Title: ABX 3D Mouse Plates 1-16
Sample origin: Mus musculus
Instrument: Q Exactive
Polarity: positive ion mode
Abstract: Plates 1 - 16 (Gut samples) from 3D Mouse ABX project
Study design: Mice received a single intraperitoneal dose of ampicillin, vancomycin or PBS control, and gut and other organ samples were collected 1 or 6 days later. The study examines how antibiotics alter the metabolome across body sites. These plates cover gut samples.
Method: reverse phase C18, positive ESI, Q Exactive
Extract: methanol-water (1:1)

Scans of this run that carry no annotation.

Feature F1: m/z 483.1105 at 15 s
m/z | 130.050 | 131.045 | 177.033 | 201.933 | 209.006 | 211.021 | 231.044 | 235.021 | 355.074 | 483.111
Relative intensity | 383 | 316 | 933 | 240 | 164 | 140 | 676 | 456 | 616 | 1000

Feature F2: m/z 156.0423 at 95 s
m/z | 70.958 | 72.937 | 74.097 | 90.948 | 113.964 | 130.063 | 131.974 | 132.959 | 150.969 | 156.042
Relative intensity | 22 | 216 | 183 | 58 | 201 | 133 | 137 | 96 | 112 | 1000

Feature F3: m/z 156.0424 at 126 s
m/z | 70.958 | 72.937 | 74.097 | 90.948 | 113.964 | 130.063 | 131.975 | 132.958 | 150.969 | 156.042
Relative intensity | 27 | 310 | 197 | 116 | 334 | 129 | 219 | 105 | 160 | 1000

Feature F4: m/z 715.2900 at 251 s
m/z | 56.050 | 70.065 | 74.060 | 84.045 | 84.081 | 86.097 | 102.055 | 104.053 | 120.081 | 129.102
Relative intensity | 333 | 326 | 322 | 743 | 630 | 1000 | 315 | 225 | 416 | 530

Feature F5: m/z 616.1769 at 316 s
m/z | 498.149 | 557.164 | 558.168 | 616.178
Relative intensity | 120 | 527 | 74 | 1000

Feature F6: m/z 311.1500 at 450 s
m/z | 131.000 | 143.000 | 157.016 | 170.996 | 174.990 | 181.053 | 185.011 | 189.005 | 199.026 | 203.021
Relative intensity | 362 | 245 | 238 | 252 | 628 | 159 | 590 | 1000 | 206 | 436

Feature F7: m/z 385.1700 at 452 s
m/z | 131.001 | 140.984 | 167.000 | 174.990 | 185.011 | 189.005 | 203.021 | 209.011 | 215.020 | 385.168
Relative intensity | 254 | 379 | 216 | 426 | 259 | 1000 | 228 | 223 | 241 | 915

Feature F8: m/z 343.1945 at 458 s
m/z | 56.965 | 71.952 | 91.050 | 115.964 | 343.195
Relative intensity | 132 | 26 | 22 | 32 | 1000

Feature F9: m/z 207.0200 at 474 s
m/z | 115.964 | 116.972 | 133.975 | 165.991 | 184.002
Relative intensity | 1000 | 47 | 372 | 57 | 110

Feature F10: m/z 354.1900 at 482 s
m/z | 116.972 | 116.985 | 131.000 | 145.016 | 158.996 | 173.011 | 174.990 | 177.006 | 189.006 | 331.178
Relative intensity | 427 | 497 | 430 | 362 | 310 | 589 | 915 | 565 | 1000 | 319

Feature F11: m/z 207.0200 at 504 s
m/z | 115.964 | 116.972 | 133.975 | 156.990 | 165.991 | 184.002
Relative intensity | 1000 | 56 | 389 | 49 | 64 | 101

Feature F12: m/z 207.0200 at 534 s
m/z | 115.964 | 116.972 | 133.975 | 165.991 | 184.002
Relative intensity | 1000 | 56 | 344 | 53 | 108

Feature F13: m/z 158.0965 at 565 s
m/z | 57.070 | 58.066 | 76.933 | 90.977 | 102.091 | 115.964 | 117.959 | 135.970 | 158.097
Relative intensity | 12 | 60 | 29 | 253 | 30 | 38 | 48 | 25 | 1000
